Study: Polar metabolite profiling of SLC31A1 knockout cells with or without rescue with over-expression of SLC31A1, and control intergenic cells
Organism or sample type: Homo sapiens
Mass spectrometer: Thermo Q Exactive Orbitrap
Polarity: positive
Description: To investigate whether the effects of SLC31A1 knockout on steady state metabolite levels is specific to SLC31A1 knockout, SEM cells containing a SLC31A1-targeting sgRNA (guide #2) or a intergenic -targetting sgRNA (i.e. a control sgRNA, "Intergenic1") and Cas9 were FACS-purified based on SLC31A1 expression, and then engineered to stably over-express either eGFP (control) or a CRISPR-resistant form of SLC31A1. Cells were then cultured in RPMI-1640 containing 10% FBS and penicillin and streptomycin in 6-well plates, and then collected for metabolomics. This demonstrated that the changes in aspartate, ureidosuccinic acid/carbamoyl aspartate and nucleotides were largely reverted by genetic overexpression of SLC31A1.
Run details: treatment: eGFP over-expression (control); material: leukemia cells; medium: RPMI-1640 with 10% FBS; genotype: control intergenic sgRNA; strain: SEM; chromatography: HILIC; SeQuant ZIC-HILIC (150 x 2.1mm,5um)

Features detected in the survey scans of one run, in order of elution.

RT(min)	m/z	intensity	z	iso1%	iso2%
8.57	384.150	2.2e5	-	-	-
8.57	474.256	2.2e5	-	-	-
8.57	260.197	2.2e5	-	-	-
8.57	254.175	2.2e5	-	-	-
8.57	261.072	2.1e5	-	-	-
8.57	107.024	2.1e5	-	-	-
8.57	306.082	2.0e5	-	-	-
8.57	273.108	1.7e5	-	-	-
8.57	144.102	1.6e5	-	-	-
8.59	148.060	2.2e6	-	-	-
8.59	234.077	2.2e6	-	-	-
8.59	322.107	1.3e6	-	-	-
8.59	401.214	1.3e6	1	19	-
8.59	146.081	1.2e6	-	-	-
8.59	238.092	1.1e6	-	-	-
8.59	326.089	1.1e6	-	-	-
8.59	134.081	1.1e6	-	-	-
8.59	172.060	1.1e6	-	-	-
8.59	171.040	1.0e6	-	-	-
8.59	231.097	1.0e6	-	-	-
8.59	175.071	9.5e5	-	-	-
8.59	194.102	9.2e5	-	-	-
8.59	158.165	8.3e5	-	-	-
8.59	127.050	7.4e5	-	-	-
8.59	563.112	6.9e5	-	-	-
8.59	250.051	6.7e5	-	-	-
8.59	247.092	6.1e5	-	-	-
8.59	245.077	5.4e5	-	-	-
8.59	174.076	4.7e5	-	-	-
8.59	144.065	4.5e5	-	-	-
8.59	191.066	3.9e5	-	-	-
8.59	373.208	3.5e5	-	-	-
8.59	236.113	3.3e5	-	-	-
8.59	246.108	3.1e5	-	-	-
8.59	313.176	3.1e5	-	-	-
8.59	186.040	3.1e5	-	-	-
8.59	213.094	2.9e5	-	-	-
8.59	266.087	2.9e5	-	-	-
8.59	325.093	2.6e5	-	-	-
8.59	346.125	2.5e5	-	-	-
8.59	216.098	2.4e5	-	-	-
8.59	430.230	2.4e5	-	-	-
8.59	98.096	2.3e5	-	-	-
8.59	362.969	2.1e5	-	-	-
8.59	262.144	1.9e5	-	-	-
8.59	172.097	1.6e5	-	-	-
8.59	458.236	1.6e5	-	-	-
8.59	170.165	1.5e5	-	-	-
8.62	172.133	2.1e6	-	-	-
8.62	125.071	1.7e6	-	-	-
8.62	205.082	1.2e6	-	-	-
8.62	205.118	1.2e6	-	-	-
8.62	402.068	1.1e6	-	-	-
8.62	187.108	9.4e5	-	-	-
8.62	191.103	8.7e5	-	-	-
8.62	375.199	7.3e5	1	16	-
8.62	161.092	7.2e5	-	-	-
8.62	220.081	6.8e5	-	-	-
8.62	149.023	5.3e5	-	-	-
8.62	159.076	5.3e5	-	-	-
8.62	263.000	5.2e5	-	-	-
8.62	171.076	5.1e5	-	-	-
8.62	401.072	5.1e5	-	-	-
8.62	201.087	4.9e5	-	-	-
8.62	115.075	4.4e5	-	-	-
8.62	248.076	3.4e5	-	-	-
8.62	366.976	3.3e5	-	-	-
8.62	230.113	3.2e5	-	-	-
8.62	207.047	3.1e5	-	-	-
8.62	137.071	3.1e5	-	-	-
8.62	166.071	2.9e5	-	-	-
8.62	317.182	2.9e5	-	-	-
8.62	141.139	2.7e5	-	-	-
8.62	183.076	2.6e5	-	-	-
8.62	244.118	2.6e5	-	-	-
8.62	268.104	2.5e5	-	-	-
8.62	185.092	2.3e5	-	-	-
8.62	201.051	2.2e5	-	-	-
8.62	170.045	2.1e5	-	-	-
8.62	383.218	2.0e5	-	-	-
8.62	124.039	2.0e5	-	-	-
8.62	226.107	1.9e5	-	-	-
8.62	138.055	1.8e5	-	-	-
8.62	193.082	1.8e5	-	-	-
8.62	156.065	1.7e5	-	-	-
8.62	112.039	1.7e5	-	-	-
8.62	222.112	1.7e5	-	-	-
8.62	260.172	1.7e5	-	-	-
8.62	265.103	1.6e5	-	-	-
8.62	264.071	1.5e5	-	-	-
8.62	193.159	1.5e5	-	-	-
8.62	257.150	1.4e5	-	-	-
8.65	202.035	1.9e6	-	-	-
8.65	336.022	1.9e6	-	-	-
8.65	338.342	1.7e6	1	21	-
8.65	257.048	8.1e5	-	-	-
8.65	314.085	5.4e5	-	-	-
8.65	342.120	5.3e5	-	-	-
8.65	430.063	4.9e5	-	-	-
8.65	440.943	4.4e5	-	-	-
